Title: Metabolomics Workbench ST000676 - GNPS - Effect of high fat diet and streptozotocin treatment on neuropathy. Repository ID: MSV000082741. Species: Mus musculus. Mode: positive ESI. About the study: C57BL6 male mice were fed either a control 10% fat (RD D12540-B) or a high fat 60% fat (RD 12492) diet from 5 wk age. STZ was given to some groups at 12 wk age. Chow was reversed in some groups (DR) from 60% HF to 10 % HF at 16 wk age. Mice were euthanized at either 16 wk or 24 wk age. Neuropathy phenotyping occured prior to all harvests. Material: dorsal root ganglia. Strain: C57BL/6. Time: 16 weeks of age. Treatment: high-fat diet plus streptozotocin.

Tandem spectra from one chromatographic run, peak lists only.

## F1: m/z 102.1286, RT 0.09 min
60.0456[100] 60.0819[19]
102.1247[68]

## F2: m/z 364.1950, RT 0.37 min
96.9195[11] 101.0571[8]
111.0409[18] 113.9452[13]
129.0510[38] 147.0607[8]
183.0944[9] 201.1051[100]
202.9215[22] 204.9177[23]
257.9228[7] 311.1366[8]
329.1481[84] 347.1585[58]

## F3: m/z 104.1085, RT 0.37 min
58.0670[52] 59.0741[5]
60.0822[66] 104.1051[100]

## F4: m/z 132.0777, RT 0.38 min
58.0671[11] 59.0764[3]
69.0726[2] 86.0672[1]
86.0971[32] 87.0791[2]
90.0561[34] 114.0681[2]
132.0762[100]

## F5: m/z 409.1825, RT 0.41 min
112.8957[27] 114.8929[50]
136.9399[17] 210.8734[7]
212.8706[25] 234.9159[10]
308.8491[13] 310.8469[100]
409.1793[93]

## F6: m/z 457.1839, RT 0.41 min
112.8953[61] 136.9395[16]
218.9443[7] 276.8998[26]
292.8733[100] 300.9429[4]
316.9155[5] 457.1811[70]

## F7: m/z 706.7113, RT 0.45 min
136.9400[68] 166.9522[51]
234.9178[100] 316.9184[56]
332.8868[56] 346.9346[63]
510.8076[49] 510.9268[89]
526.9202[48] 606.7606[49]
608.7443[63] 608.7850[68]
608.9183[96] 646.7231[60]

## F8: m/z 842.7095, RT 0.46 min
234.9151[15] 292.8756[29]
316.9187[16] 392.9066[14]
496.9046[13] 564.7573[24]
580.8884[13] 646.7624[16]
744.7440[24] 782.6678[13]
782.7190[14] 782.7751[16]
782.9603[18] 842.7100[100]

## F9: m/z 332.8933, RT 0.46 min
136.9401[100] 234.9169[81]
332.8954[33]

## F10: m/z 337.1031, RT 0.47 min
59.0625[2] 112.8945[2]
136.9427[4] 138.9400[9]
140.9387[3] 236.9169[7]
238.9121[7] 255.0146[2]
262.7510[2] 292.2022[3]
292.8791[3] 292.9134[1]
320.1956[16] 337.1039[100]

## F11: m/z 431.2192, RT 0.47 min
104.1074[1] 136.9388[18]
234.9175[23] 251.0330[2]
329.1609[1] 332.8956[21]
343.1725[2] 402.1856[2]
413.2020[1] 416.2116[1]
431.2233[100]

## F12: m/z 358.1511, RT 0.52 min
152.0654[4] 189.0740[5]
256.9590[7] 256.9817[3]
302.1987[4] 305.2164[4]
323.1857[3] 323.2326[13]
341.0905[74] 358.1520[100]

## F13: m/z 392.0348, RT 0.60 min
149.0233[30] 150.0237[6]
195.9821[5] 308.2054[18]
318.3046[15] 343.1931[6]
357.2247[4] 374.2344[12]
375.2338[13] 375.2477[25]
375.2713[7] 376.2574[100]

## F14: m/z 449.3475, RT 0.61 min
74.0984[12] 133.0642[4]
134.0680[2] 151.0777[1]
279.1195[1] 280.1230[1]
297.1331[3] 298.1378[5]
302.1890[1] 376.2578[13]
432.2036[5] 449.3476[100]

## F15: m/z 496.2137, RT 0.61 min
398.2413[11] 414.2144[100]
496.2210[13]

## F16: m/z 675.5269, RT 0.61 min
140.1435[3] 300.2770[35]
321.2906[3] 376.2552[19]
437.1903[3] 460.4130[13]
486.4280[6] 487.9018[53]
599.5444[28] 673.3569[3]
675.5256[100]

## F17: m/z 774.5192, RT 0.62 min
398.2409[100] 399.2443[96]

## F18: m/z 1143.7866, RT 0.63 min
376.2591[52] 393.2860[89]
751.5070[28] 768.5347[100]
1143.7834[38]

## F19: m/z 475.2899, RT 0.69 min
59.0630[22] 100.1131[9]
119.0842[4] 302.1783[5]
376.2572[100] 377.2640[5]
415.2055[7] 416.2163[14]
458.2888[9]

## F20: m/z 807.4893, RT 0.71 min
376.2597[77] 393.2846[100]
398.2404[6] 415.2159[5]
416.2167[5] 432.2006[6]

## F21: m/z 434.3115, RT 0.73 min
59.0627[10] 119.0856[14]
120.0887[9] 121.0929[3]
135.0799[6] 136.0844[5]
282.1422[3] 283.1418[3]
417.2164[60] 434.3124[100]

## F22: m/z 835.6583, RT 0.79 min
421.2188[26] 460.4063[100]
835.6613[39]

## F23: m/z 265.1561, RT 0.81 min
121.0303[7] 133.0601[5]
145.0969[3] 149.0221[60]
149.0614[5] 191.1433[6]
205.0819[10] 205.1171[5]
219.1414[4] 220.1753[7]
233.1511[10] 247.1588[5]
247.1994[7] 265.1568[100]

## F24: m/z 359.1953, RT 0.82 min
59.0694[8] 201.0940[8]
230.0481[18] 230.1626[7]
256.9634[7] 257.1515[15]
286.2541[7] 301.1391[16]
302.2923[16] 324.2581[9]
341.2116[100] 341.2997[13]
342.1003[24] 342.2793[13]

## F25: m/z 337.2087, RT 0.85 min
59.0632[100] 135.0886[4]
175.1128[5] 254.1550[5]
277.1700[5] 279.0887[14]

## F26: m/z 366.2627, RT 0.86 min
88.1133[100] 279.0874[6]
325.1701[6] 366.2648[42]

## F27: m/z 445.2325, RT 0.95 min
59.0626[16] 86.0717[2]
88.1121[1] 102.1315[3]
119.0915[3] 123.0798[1]
220.9749[1] 301.1401[4]
357.1343[1] 362.9715[2]
428.1958[3] 428.2301[3]
428.3148[1] 445.2304[100]

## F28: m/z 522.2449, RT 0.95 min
105.0694[13] 119.0469[10]
244.2685[17] 265.1015[12]
265.1154[10] 279.1624[17]
304.2113[12] 305.2034[15]
337.2747[19] 385.1551[16]
385.1746[14] 505.2243[100]
505.3220[12] 522.2433[56]

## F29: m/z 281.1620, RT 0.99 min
121.0275[7] 123.0314[4]
149.0233[59] 150.0269[81]
151.0274[100] 205.0844[6]
206.0896[9] 207.0935[16]
281.1626[40]

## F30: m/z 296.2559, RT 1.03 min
149.0229[100] 205.0849[19]
279.1577[19] 296.2558[32]

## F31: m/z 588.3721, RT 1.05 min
115.0772[9] 201.1136[2]
211.1332[2] 229.1435[11]
276.2859[1] 323.1379[3]
325.2076[1] 343.2125[7]
457.2834[7] 553.3402[1]
571.2877[3] 571.3474[27]
579.8066[7] 588.3726[100]

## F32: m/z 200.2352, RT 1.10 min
98.9762[100] 140.0033[20]
158.9966[8] 159.0345[11]
200.2366[85]

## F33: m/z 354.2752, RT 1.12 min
59.0662[11] 88.1132[100]
103.0754[5] 241.2370[9]
253.1731[7] 336.3168[11]
337.2652[36] 354.2784[87]

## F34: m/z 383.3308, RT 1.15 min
121.0278[2] 149.0569[4]
157.1027[2] 301.1408[37]
365.3232[3] 383.3303[100]

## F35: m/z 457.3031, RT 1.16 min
59.0632[20] 88.1103[2]
161.1324[5] 230.2809[2]
337.2138[1] 359.9529[3]
378.8885[2] 399.2170[2]
399.2396[8] 401.2840[2]
440.2585[3] 457.3055[100]

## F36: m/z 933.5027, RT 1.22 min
201.1088[6] 323.1333[3]
401.2113[19] 451.1797[3]
651.2808[6] 867.4485[4]
871.4377[3] 871.5168[3]
879.9442[8] 879.9930[3]
888.9489[5] 888.9728[5]
924.9913[9] 933.5016[100]

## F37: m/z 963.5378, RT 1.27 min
129.0550[2] 201.1064[4]
383.2032[4] 401.2240[12]
529.2451[1] 601.3126[3]
601.3346[2] 729.3452[5]
809.9463[1] 909.9974[5]
919.0046[2] 929.4682[1]
955.0147[2] 963.5461[100]

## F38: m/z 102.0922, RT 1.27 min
60.0474[100] 60.0837[21]
102.0922[93]

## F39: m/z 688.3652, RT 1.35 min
133.0876[10] 201.1072[9]
323.1505[10] 329.1392[12]
401.2171[11] 503.2999[34]
503.3188[31] 649.3375[19]
671.3243[8] 671.3503[20]
671.5075[10] 679.8221[12]
679.8569[49] 688.3651[100]

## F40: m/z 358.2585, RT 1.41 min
193.1216[9] 247.0547[6]
249.1887[9] 253.1400[14]
256.9614[33] 281.2122[26]
285.2394[14] 309.2039[61]
309.2368[13] 317.1696[7]
341.0910[100] 341.2621[6]
341.2932[13] 358.2563[25]

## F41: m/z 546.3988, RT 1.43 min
89.0598[1] 121.0647[1]
133.0852[3] 165.0923[2]
177.1119[2] 184.0730[12]
209.1177[1] 247.2050[2]
291.2302[3] 335.2580[2]
403.2287[7] 529.3723[29]
544.6267[2] 546.3973[100]

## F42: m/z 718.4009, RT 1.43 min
129.0496[6] 183.1030[7]
201.1111[14] 228.1304[6]
328.1879[8] 383.2062[8]
401.2231[8] 511.2476[4]
601.2946[5] 603.5256[8]
603.5533[8] 709.8705[13]
709.8969[27] 718.4013[100]

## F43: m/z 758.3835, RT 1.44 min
129.0550[10] 201.1103[24]
297.1536[13] 323.1367[28]
335.1393[8] 401.2230[15]
503.0973[8] 719.3632[20]
741.3526[46] 741.3764[28]
741.4001[23] 741.4355[25]
749.8704[83] 758.3861[100]

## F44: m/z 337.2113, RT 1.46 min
59.0631[98] 163.1073[7]
215.1438[5] 279.0924[7]
337.2154[100]

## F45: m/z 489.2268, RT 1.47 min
59.0675[5] 105.0705[31]
195.1233[9] 249.1105[12]
293.1031[6] 369.1614[10]
391.3293[13] 392.3433[50]
408.3813[15] 409.3730[18]
409.3917[7] 428.9088[10]
431.1787[7] 489.2247[100]

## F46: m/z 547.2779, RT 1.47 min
59.0627[19] 71.0850[5]
133.0862[9] 184.0722[39]
185.0750[6] 247.2100[8]
248.2107[8] 291.2283[8]
292.2307[8] 403.2264[5]
404.2407[10] 529.3530[14]
529.3848[9] 530.3798[100]

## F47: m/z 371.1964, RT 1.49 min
59.0637[100] 69.0754[8]
88.1113[5] 129.0558[19]
137.1293[6] 193.1145[13]
228.1353[33] 257.2080[12]
285.2558[12] 286.2376[8]
311.0372[13] 336.3011[13]

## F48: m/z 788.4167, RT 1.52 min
129.0591[4] 183.1017[7]
201.1102[14] 323.1382[4]
401.2151[3] 451.1863[3]
529.2679[8] 601.3262[11]
603.5352[28] 698.3541[6]
713.3705[5] 771.3867[23]
779.9056[53] 788.4174[100]

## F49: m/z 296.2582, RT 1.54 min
149.0231[100] 205.0845[18]
279.1588[18]

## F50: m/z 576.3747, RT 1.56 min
88.1131[12] 104.1065[7]
149.0237[6] 150.0268[5]
177.1050[9] 279.1519[4]
280.1606[11] 281.1643[10]
459.2443[73] 479.3789[13]
479.3955[31] 496.4155[100]
496.4542[7] 518.3175[98]

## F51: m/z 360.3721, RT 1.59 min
105.0334[11] 163.0748[43]
214.9634[2] 301.1441[18]
311.2546[2] 325.2739[4]
342.2346[3] 343.1314[2]
343.1489[7] 343.2057[4]
343.2845[13] 360.3741[100]

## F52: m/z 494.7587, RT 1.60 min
353.2685[100] 473.2599[39]
476.3432[19] 477.3002[77]

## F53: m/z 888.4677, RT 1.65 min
201.1088[5] 323.1349[5]
329.1602[6] 401.2175[6]
501.2457[6] 518.3228[5]
560.2878[9] 560.3101[12]
601.3175[8] 703.6600[5]
801.4343[7] 871.4454[28]
879.9585[36] 888.4779[100]

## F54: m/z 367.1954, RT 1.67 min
88.1134[18] 89.1173[5]
104.9967[1] 119.0147[1]
133.0250[1] 191.0338[1]
192.0449[1] 219.0751[1]
231.0776[1] 259.1026[1]
349.1657[1] 349.3277[1]
350.2664[2] 367.1909[100]

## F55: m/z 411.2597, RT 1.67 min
59.0633[56] 132.1409[8]
135.0791[15] 149.0600[24]
293.1784[34] 337.2231[6]
351.1241[18] 351.2165[100]
355.2276[19] 393.3029[26]

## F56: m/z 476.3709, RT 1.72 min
85.0301[1] 313.2711[7]
415.2212[8] 420.2346[1]
433.2307[30] 441.3208[4]
459.2742[3] 476.3707[100]

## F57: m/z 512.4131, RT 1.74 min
89.0615[3] 125.0010[2]
133.0845[7] 177.1111[4]
184.0733[44] 185.0770[20]
186.0768[15] 283.1786[2]
327.2007[20] 329.2936[2]
494.3331[4] 494.3677[2]
495.3849[25] 512.4107[100]

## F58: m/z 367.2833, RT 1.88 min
69.0721[2] 81.0677[2]
88.1125[24] 89.1151[7]
95.0898[2] 133.0987[2]
135.0799[2] 149.0640[2]
163.1142[3] 184.0784[3]
203.1387[5] 301.1414[2]
322.3036[6] 367.2832[100]

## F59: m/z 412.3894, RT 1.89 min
59.0625[33] 59.0708[5]
88.1097[2] 217.1500[3]
354.2531[12] 354.3288[2]
377.2501[5] 377.3143[12]
395.3326[5] 395.3727[30]
412.3897[100]

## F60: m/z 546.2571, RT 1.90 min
161.9663[2] 179.9854[2]
268.2701[2] 321.2116[4]
449.3757[5] 457.2021[10]
457.2302[2] 466.4140[5]
487.2729[5] 503.2119[8]
518.2515[6] 518.2707[2]
529.3819[3] 546.2571[100]
